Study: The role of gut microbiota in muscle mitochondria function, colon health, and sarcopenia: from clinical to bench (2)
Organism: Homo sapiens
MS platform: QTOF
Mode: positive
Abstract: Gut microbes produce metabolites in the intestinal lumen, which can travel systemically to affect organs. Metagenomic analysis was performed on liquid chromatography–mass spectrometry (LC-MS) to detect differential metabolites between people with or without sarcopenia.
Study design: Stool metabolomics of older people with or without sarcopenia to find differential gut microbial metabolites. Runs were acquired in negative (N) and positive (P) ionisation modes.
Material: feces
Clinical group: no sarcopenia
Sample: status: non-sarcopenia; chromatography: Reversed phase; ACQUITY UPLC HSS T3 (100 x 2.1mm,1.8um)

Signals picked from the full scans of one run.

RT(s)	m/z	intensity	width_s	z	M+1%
788	101.0	4.0e2	8	-	-
788	71.9	3.4e2	7	-	-
789	114.0	1.2e3	16	-	-
789	105.0	4.8e2	3	-	-
790	71.0	1.0e3	7	-	-
790	194.0	2.7e2	5	-	-
791	127.0	3.0e2	10	-	-
793	94.0	3.5e2	9	-	-
794	105.0	4.6e2	4	-	-
794	126.0	3.9e2	14	-	-
794	234.9	3.6e2	16	-	-
794	81.9	3.4e2	14	-	-
795	85.9	3.0e2	10	-	-
796	105.0	5.8e2	2	-	-
797	71.9	4.6e2	7	-	-
798	195.0	2.8e2	5	-	-
798	127.0	3.2e2	11	-	-
799	131.0	4.0e2	4	-	-
799	234.9	3.9e2	7	-	-
800	105.0	5.9e2	5	-	-
801	161.0	2.4e2	5	-	-
801	55.9	2.4e2	2	-	-
804	105.0	6.7e2	3	-	-
804	71.9	4.9e2	11	-	-
804	127.0	2.6e2	6	-	-
804	114.0	1.1e3	3	-	-
805	217.0	2.2e2	3	-	-
806	114.0	9.8e2	2	-	-
807	101.0	3.2e2	16	-	-
807	91.0	3.2e2	4	-	-
807	105.0	6.4e2	3	-	-
807	296.0	3.0e2	8	-	-
808	100.0	9.4e2	3	-	-
808	61.5	3.9e2	35	-	-
809	171.0	3.1e2	6	-	-
809	91.0	3.6e2	5	-	-
809	69.0	2.6e2	5	-	-
809	160.9	2.6e2	4	-	-
811	81.9	3.1e2	4	-	-
811	72.0	5.9e2	8	-	-
811	144.0	3.3e2	3	-	-
812	116.4	3.3e2	3	-	-
812	118.9	2.9e2	9	-	-
812	149.0	2.9e2	4	-	-
813	138.0	2.6e2	3	-	-
813	100.0	9.5e2	6	-	-
814	114.0	1.0e3	7	-	-
815	100.0	1.1e3	7	-	-
815	132.0	4.0e2	42	-	-
816	71.9	5.6e2	3	-	-
817	371.9	2.7e2	3	-	-
817	233.0	3.6e2	18	-	-
818	184.0	2.8e2	8	-	-
819	114.0	1.2e3	5	-	-
819	71.9	4.9e2	4	-	-
819	91.0	3.4e2	10	-	-
819	86.0	3.4e2	23	-	-
819	245.9	2.9e2	4	-	-
819	149.0	2.7e2	6	-	-
820	105.0	6.2e2	6	-	-
821	176.0	2.4e2	7	-	-
823	146.0	3.7e2	30	-	-
823	217.0	3.4e2	14	-	-
824	114.0	1.1e3	9	-	-
824	72.0	5.6e2	5	-	-
824	91.0	3.6e2	4	-	-
824	145.0	1.2e3	44	-	-
824	127.0	3.8e2	15	-	-
826	184.0	2.6e2	7	-	-
827	81.0	2.9e2	13	-	-
827	91.0	3.4e2	2	-	-
828	143.0	1.4e3	3	-	-
828	101.0	3.8e2	15	-	-
829	83.0	1.5e3	44	-	-
830	71.9	5.2e2	4	-	-
830	127.0	3.1e2	7	-	-
831	233.0	3.7e2	13	-	-
831	94.0	3.8e2	31	-	-
831	116.9	3.2e2	11	-	-
832	145.0	1.1e3	4	-	-
832	184.0	4.3e2	6	-	-
833	234.9	2.7e2	3	-	-
834	114.0	9.5e2	4	-	-
837	217.0	3.5e2	10	-	-
